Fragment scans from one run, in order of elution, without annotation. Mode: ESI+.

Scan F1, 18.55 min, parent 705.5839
strong (>30%): 184.0742
medium (5-30%): 185.0778 186.0785
weak (<5%): 125.0004

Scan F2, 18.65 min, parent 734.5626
strong (>30%): 184.0679
medium (5-30%): 185.0544 186.0741

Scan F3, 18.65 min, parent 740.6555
strong (>30%): 184.0741
medium (5-30%): 185.0777 186.0784
weak (<5%): 125.0005 184.0535

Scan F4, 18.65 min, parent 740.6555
strong (>30%): 184.0473
medium (5-30%): 185.0536 722.6837 186.0142
weak (<5%): 599.5812 710.8307 681.6454

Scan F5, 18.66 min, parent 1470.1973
strong (>30%): 915.6526 732.5868 738.6323
medium (5-30%): 914.6262 746.6724
weak (<5%): 752.7106 720.6561 733.5417 736.8606 921.7697 916.7446 835.6952 735.7058 856.6627 734.6381

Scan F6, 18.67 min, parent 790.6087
strong (>30%): 732.5512 184.1010
medium (5-30%): 649.6265 605.5933
weak (<5%): 524.4091 617.8209 591.7564 604.6732 733.1939 506.7430 731.2381 603.7628 607.0988

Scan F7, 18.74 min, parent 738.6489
strong (>30%): 184.0802
medium (5-30%): 721.7224 185.0831
weak (<5%): 720.7876

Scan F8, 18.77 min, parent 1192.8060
strong (>30%): 1007.4626 1063.6821 1119.2290 1119.8529 1045.7589 897.7194 1101.8174 989.6307 1157.8771 1118.3330
medium (5-30%): 1062.9071 1006.8397 841.6758 899.7444 839.4395 951.2855 1005.9203 895.5345

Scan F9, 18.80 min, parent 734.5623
strong (>30%): 184.0597
medium (5-30%): 185.0632 186.0629 482.4880
weak (<5%): 350.3273 385.4398 498.4218

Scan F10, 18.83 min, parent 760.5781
strong (>30%): 184.0522
medium (5-30%): 185.0587 701.6802 186.0145
weak (<5%): 494.3726

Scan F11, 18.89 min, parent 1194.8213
strong (>30%): 841.1974 729.1925 731.4599 785.3593 897.1921 675.3817 784.7023 619.3179
medium (5-30%): 563.2666 840.2228 787.3912 839.3567 899.6494 843.5038 727.9090 783.5150 953.5900 895.9760

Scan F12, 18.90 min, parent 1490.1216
strong (>30%): 758.5641 732.5691
medium (5-30%): 772.6565 746.5541 1431.0745 915.6139
weak (<5%): 941.7782 759.3406 843.8809 941.1042 817.6754

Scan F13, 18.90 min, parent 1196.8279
strong (>30%): 564.2339 732.4223 676.3596 563.2303 219.1755 620.2970 733.4254 565.2367 677.3626 621.2999 619.2937 901.6136 675.3563
medium (5-30%): 220.1789 731.4202 845.5511 789.4883 788.4852

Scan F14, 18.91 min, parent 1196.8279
strong (>30%): 785.1472 786.4039 842.4451 841.1812 732.5947 730.4781 731.5312 729.5812 787.4299 898.4119 897.1174 676.5416 843.4415 675.5404
medium (5-30%): 899.4879 733.5793 620.4619 728.8436

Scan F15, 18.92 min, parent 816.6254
strong (>30%): 758.6942
medium (5-30%): 757.7296 631.6660 756.6880 675.6820
weak (<5%): 799.8926 630.6420 629.8732 184.1295 617.5811 504.4628 780.9139

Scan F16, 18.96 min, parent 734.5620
strong (>30%): 183.9947
medium (5-30%): 185.0193 186.0264
weak (<5%): 571.4178 482.4312

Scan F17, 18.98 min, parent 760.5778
strong (>30%): 184.0756
medium (5-30%): 185.0465 701.6101 186.0377
weak (<5%): 717.3089 508.5165 376.3776

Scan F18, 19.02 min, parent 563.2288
strong (>30%): 457.1775 249.0796 397.1428 231.0697
medium (5-30%): 201.0674 159.0358 149.0131 213.0290 379.1824 415.1763 171.1304 189.0791 219.0707 367.1301 161.0779 349.1694 297.0774
weak (<5%): 187.0536

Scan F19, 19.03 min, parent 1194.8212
strong (>30%): 784.9834 841.1667 729.1741 731.4633 675.3937 897.3833
medium (5-30%): 619.3233 563.2725 839.8189 787.4783 727.8607 899.6442 843.5389 895.9521 896.6537 953.6027
weak (<5%): 786.2845 842.1726

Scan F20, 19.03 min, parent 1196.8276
strong (>30%): 786.2319 842.2796 785.1669 841.2562 731.3710 732.4500 730.2375 898.3848 729.1889 843.3229 787.2850 676.3877 897.2431 733.4625 675.3941 899.3929
medium (5-30%): 620.3550 619.2805

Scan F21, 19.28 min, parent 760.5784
strong (>30%): 184.0606
medium (5-30%): 185.0360 186.0641 478.3306
weak (<5%): 506.3303 701.7379 717.4960 413.3461

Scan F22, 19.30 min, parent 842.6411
strong (>30%): 760.4891 184.0740
medium (5-30%): 784.4861 219.1754 659.5068 506.2600 167.9806 146.9829
weak (<5%): 789.4241 286.7715 222.2669 518.3624 360.3925 589.8942 199.1696 114.8456 408.0400 219.0332

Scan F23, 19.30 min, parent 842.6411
strong (>30%): 784.6354 760.6265
medium (5-30%): 657.7291 783.5581 701.7700 741.4927
weak (<5%): 656.6754 782.6216 824.6350 761.6573 560.0694 655.7274 658.4877 700.1583 184.0789 623.5629

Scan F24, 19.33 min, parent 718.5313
strong (>30%): 577.5968
medium (5-30%): 576.7382 575.5853
weak (<5%): 184.0927 578.3358

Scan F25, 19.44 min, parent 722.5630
strong (>30%): 184.0741
medium (5-30%): 185.0778 722.5602 186.0785
weak (<5%): 146.9823 598.4860 125.0003

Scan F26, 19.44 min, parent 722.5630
strong (>30%): 184.0421 185.0322
medium (5-30%): 598.5560 186.1138 705.5526
weak (<5%): 704.4975 597.4782 498.4699 364.4500 466.4108

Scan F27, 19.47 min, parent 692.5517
strong (>30%): 184.0740
medium (5-30%): 185.0776 186.0783 692.5553
weak (<5%): 184.0499 104.1074

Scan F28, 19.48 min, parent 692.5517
strong (>30%): 184.0603
medium (5-30%): 185.0489 186.0697
weak (<5%): 451.4256 452.4151 551.5912 450.3964 482.4503

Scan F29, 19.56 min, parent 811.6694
strong (>30%): 753.5811
medium (5-30%): 811.6649 184.0039 714.6647 528.2623 605.7082 725.6461
weak (<5%): 794.6943 751.9307 768.3763 754.2338 627.6481 208.0088 626.3701 349.2512 185.0646 794.0223 724.7222

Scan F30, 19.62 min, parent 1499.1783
strong (>30%): 753.6740 746.5930
medium (5-30%): 767.6336 760.5813 752.6959 936.7657 1440.2434 747.6703 929.6046
weak (<5%): 754.5369 1439.3788 838.8372

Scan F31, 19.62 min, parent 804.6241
strong (>30%): 184.0739 605.5522
medium (5-30%): 619.5707 663.5412 265.2532 95.0858
weak (<5%): 123.1179 476.7940 195.2155 621.4852 478.3242 591.1268 581.2563 228.7577 296.0084 525.1179 503.4569 355.0630

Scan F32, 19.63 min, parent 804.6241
strong (>30%): 605.5334 746.5563 619.5249
medium (5-30%): 663.5420 745.8392 184.0086 631.5525
weak (<5%): 761.5524 606.2734 760.9464 785.7493 774.5173 744.6859 632.7634 620.1534 464.5328

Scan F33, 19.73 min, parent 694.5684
strong (>30%): 184.0740
medium (5-30%): 185.0777 186.0784
weak (<5%): 184.0534 125.0005 184.1025

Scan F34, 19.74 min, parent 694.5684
strong (>30%): 184.0128 184.9962
medium (5-30%): 186.0174
weak (<5%): 484.4337

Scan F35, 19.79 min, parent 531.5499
strong (>30%): 271.3138
medium (5-30%): 289.3246 259.3134
weak (<5%): 105.0009 271.3354 290.9796 489.7754 336.1283 210.0527 126.9120 242.2494 310.7749 192.2179

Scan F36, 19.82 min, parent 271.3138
strong (>30%): 254.2742 253.1155 98.0815 209.2547 89.0453 135.1292 109.1328
medium (5-30%): 96.1345 84.0911 149.0788 163.1735 132.1679 230.0956

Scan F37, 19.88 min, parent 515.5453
strong (>30%): 496.5938
medium (5-30%): 497.6085
weak (<5%): 483.7383

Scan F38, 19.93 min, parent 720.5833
strong (>30%): 184.0740
medium (5-30%): 185.0775 186.0782
weak (<5%): 125.0000 104.1072

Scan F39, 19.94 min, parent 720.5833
strong (>30%): 183.9971
medium (5-30%): 185.0073 186.0081
weak (<5%): 677.4354

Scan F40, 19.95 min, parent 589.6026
strong (>30%): 531.6519 513.7871
medium (5-30%): 502.4149 368.3723 347.4199 307.2728 571.5647
weak (<5%): 235.1989 356.2125 532.5515 421.3488 323.2537

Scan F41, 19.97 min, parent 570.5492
strong (>30%): 272.2650 225.1761
medium (5-30%): 254.2412 328.3077 496.5453 135.0593 149.1657 123.0319 207.2407
weak (<5%): 271.2898 172.1665 163.0827 158.1263 137.0564 121.0380 151.1558 153.1235 125.1609

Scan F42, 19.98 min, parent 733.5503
strong (>30%): 164.0091 570.5500 592.5320 120.9667
medium (5-30%): 690.5092 184.0742 448.2835 145.9985
weak (<5%): 733.5518 401.2081 272.2978 225.2224 419.2185 610.5427 95.0859 569.5427 466.2934

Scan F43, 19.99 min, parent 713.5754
strong (>30%): 572.5555
medium (5-30%): 571.5497 570.5564
weak (<5%): 184.0697 615.6830 233.7749 149.1357 368.0419 95.0858 325.1399 156.8590 230.0939 464.0568 315.3375 114.9904 318.7618 187.2020 130.9313

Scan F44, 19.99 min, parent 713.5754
strong (>30%): 572.6279
medium (5-30%): 571.6748 570.6344

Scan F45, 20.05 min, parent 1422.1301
strong (>30%): 718.6573 704.6531
medium (5-30%): 887.8679 732.7624 717.9653 902.0353 803.8398 887.0138 702.7668
weak (<5%): 711.6206 1363.7273 1334.0583 690.7192 731.8118

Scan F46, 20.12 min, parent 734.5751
strong (>30%): 184.0676
medium (5-30%): 691.6190 692.6041 611.5833 185.0717 594.6078 593.6311
weak (<5%): 690.6906 163.9620 592.6778 612.6284 589.7274 478.4632

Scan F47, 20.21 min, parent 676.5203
strong (>30%): 312.2625 311.2592 313.2655
medium (5-30%): 365.2673 366.2690 267.2883 364.2615 266.2858
weak (<5%): 535.5101 121.1018 97.1017 268.2922 136.1206 135.1170 95.0860 238.2269 109.1012 219.2125

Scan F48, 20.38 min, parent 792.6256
strong (>30%): 651.5558 734.6246 607.6528 733.6328
medium (5-30%): 184.0060 606.6735 732.9988 774.7113 605.6833 749.6541
weak (<5%): 609.6241 612.7438 756.7005 748.6580 669.6571 652.4557 526.3043 479.3802

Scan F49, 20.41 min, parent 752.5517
strong (>30%): 365.2679 364.2465 388.2861 734.5429 366.2546 389.2918 391.2812
medium (5-30%): 387.3074 392.2615 390.2885 363.3191 362.2698 709.4806 693.5439 361.2299 611.5240
weak (<5%): 266.1968 733.6210

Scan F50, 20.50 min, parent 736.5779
strong (>30%): 184.0743
medium (5-30%): 185.0779 186.0786
weak (<5%): 125.0006 184.0980

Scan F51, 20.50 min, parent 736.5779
strong (>30%): 184.0088
medium (5-30%): 185.0334 186.0408
weak (<5%): 497.4855

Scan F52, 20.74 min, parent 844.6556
strong (>30%): 786.7388 659.6862
medium (5-30%): 786.1013
weak (<5%): 784.7173 184.1360 703.7822 660.4059

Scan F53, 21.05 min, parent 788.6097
strong (>30%): 184.0742
medium (5-30%): 185.0778 186.0786
weak (<5%): 125.0005 506.2639 441.2402

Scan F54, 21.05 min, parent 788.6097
strong (>30%): 184.0522
medium (5-30%): 788.6130 185.0726 506.3521 186.0730
weak (<5%): 745.6038 441.3470 507.4401 744.7170 505.7255 526.5098

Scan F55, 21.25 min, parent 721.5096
strong (>30%): 184.0142
medium (5-30%): 185.0560 580.6122
weak (<5%): 578.6782 280.3192 579.5870 575.5176 597.6110 703.4738

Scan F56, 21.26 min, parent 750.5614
strong (>30%): 184.0740
medium (5-30%): 185.0777 146.9824 186.0784 164.0086
weak (<5%): 626.5235 359.2593 387.2892 120.9666 706.4792 707.4957 607.3920 551.3319 603.5441 609.5239 608.5119 604.5410 124.9999

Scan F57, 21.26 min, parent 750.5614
strong (>30%): 184.0302 706.5486 626.5641 625.5596 707.5810 663.3821
medium (5-30%): 392.3627 185.0185 364.2230 387.2733 651.6791 359.2619 732.7369 609.6218 608.6664 390.3741 607.9691 604.6550

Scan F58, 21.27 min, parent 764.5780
strong (>30%): 387.2908 102.1281
medium (5-30%): 184.0741 378.2781 361.2751 280.3004
weak (<5%): 404.2947 95.0860 93.0701 119.0861 185.0774 107.0856 131.0854 121.1012 186.0786 133.1019 203.1807 105.0704

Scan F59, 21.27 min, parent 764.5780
strong (>30%): 378.3165 387.3210 404.3394
medium (5-30%): 746.5840 361.3117
weak (<5%): 663.4300 184.1136 623.6222 280.2919 721.5938 720.6815

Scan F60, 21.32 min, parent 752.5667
strong (>30%): 390.2849 611.5129 363.3293
medium (5-30%): 364.2390 734.5445 389.3362
weak (<5%): 693.4994 184.0651 709.5820 292.3119 708.5590 665.5584 185.0356 391.3102 388.3528 362.2250 310.3509

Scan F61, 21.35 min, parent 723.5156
strong (>30%): 625.5582 599.4572 664.5245
medium (5-30%): 184.0276 705.9349 706.6306 663.5736 603.5685 185.1154
weak (<5%): 680.6417 608.5387 600.2349 679.5579 577.6984 482.4216 441.3029 662.5012 628.7632

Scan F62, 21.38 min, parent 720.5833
strong (>30%): 184.0740
medium (5-30%): 185.0775 186.0783
weak (<5%): 720.5831 184.0457 184.0498 480.3377

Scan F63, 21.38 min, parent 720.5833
strong (>30%): 184.0388 185.0270
medium (5-30%): 186.0361 579.4987
weak (<5%): 479.4173 480.3659 481.5194 577.6298 478.3466

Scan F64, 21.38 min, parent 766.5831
strong (>30%): 164.0089 625.5187 707.5011 603.5366 723.4962 146.9823
medium (5-30%): 120.9665 561.5262 583.5082 279.2693
weak (<5%): 145.9984 441.2396 643.5291 102.1280 305.2840 95.0858 388.2931 439.2210

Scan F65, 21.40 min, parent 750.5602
strong (>30%): 184.0156 663.3868
medium (5-30%): 626.5919 185.1450 721.1184 707.5885 625.5974 186.0770 706.6160 651.6512 732.6523 392.3988 166.0771 607.3229 652.7094
weak (<5%): 364.3311 367.3688 547.6088

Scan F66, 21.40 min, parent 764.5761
strong (>30%): 102.1280
medium (5-30%): 387.2905 184.0739
weak (<5%): 378.2785 185.0774 119.0858 280.3019 121.1020 93.0705 107.0860 95.0858 105.0702 186.0773 144.1316 131.0857 697.6330 382.2464 551.3322

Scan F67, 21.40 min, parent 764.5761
strong (>30%): 378.3599 387.2415
medium (5-30%): 746.5873 663.4435 404.2349 406.3945 640.6159 184.0356
weak (<5%): 764.5761 706.4415 359.3322 623.7802 639.6703 458.1778 579.6898 442.2734 510.4059 185.1309

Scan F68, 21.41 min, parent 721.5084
strong (>30%): 184.0741 185.0776 186.0783
medium (5-30%): 187.0826 133.0875 291.2346
weak (<5%): 224.0790 348.0647 295.0916 181.1850 562.3521 219.1249 271.1525 111.9787 143.0687 109.8691

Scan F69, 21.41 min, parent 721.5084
strong (>30%): 184.0788 663.3748 705.5518 186.1125 185.0797
medium (5-30%): 679.6157 481.5257 335.3658 607.7239 482.5113 187.1078 480.4127 706.5834
weak (<5%): 598.7086 291.0236 581.8983 704.6149 573.6306

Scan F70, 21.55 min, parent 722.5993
strong (>30%): 184.0741
medium (5-30%): 185.0776 186.0785
weak (<5%): 125.0003 184.1028 184.0494 104.1074

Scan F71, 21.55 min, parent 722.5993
strong (>30%): 184.0314
medium (5-30%): 185.0332 186.0793
weak (<5%): 705.3874 484.4405

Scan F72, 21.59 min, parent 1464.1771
strong (>30%): 720.5719 744.6267
medium (5-30%): 758.6257 734.6103 743.7732 927.7968 1405.1423
weak (<5%): 903.6935 742.6019 721.2362 718.9041 746.4626 745.3242 684.6389 902.9801 868.7310 829.7177 504.3243

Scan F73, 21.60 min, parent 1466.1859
strong (>30%): 720.6172 746.6647 721.6521
medium (5-30%): 745.7162 722.6732 744.6394 760.6722 734.6107 929.8137 1407.3993 903.8029
weak (<5%): 759.6710 735.7729 758.6761 928.7391 1406.7488 736.7056 927.6036

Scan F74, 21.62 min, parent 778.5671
strong (>30%): 393.3158 392.2903 390.2892 394.3015 386.3067 760.5939
medium (5-30%): 387.3052 389.3314 385.2992 759.5554 637.5673
weak (<5%): 735.6455 184.1862 295.3463 394.9378

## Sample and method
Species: Homo sapiens
Acquired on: LTQ Orbitrap Velos
Sample: strain: HEK293T; time: 48 h; treatment: viral protein NSP12 plasmid; material: cells
Dataset: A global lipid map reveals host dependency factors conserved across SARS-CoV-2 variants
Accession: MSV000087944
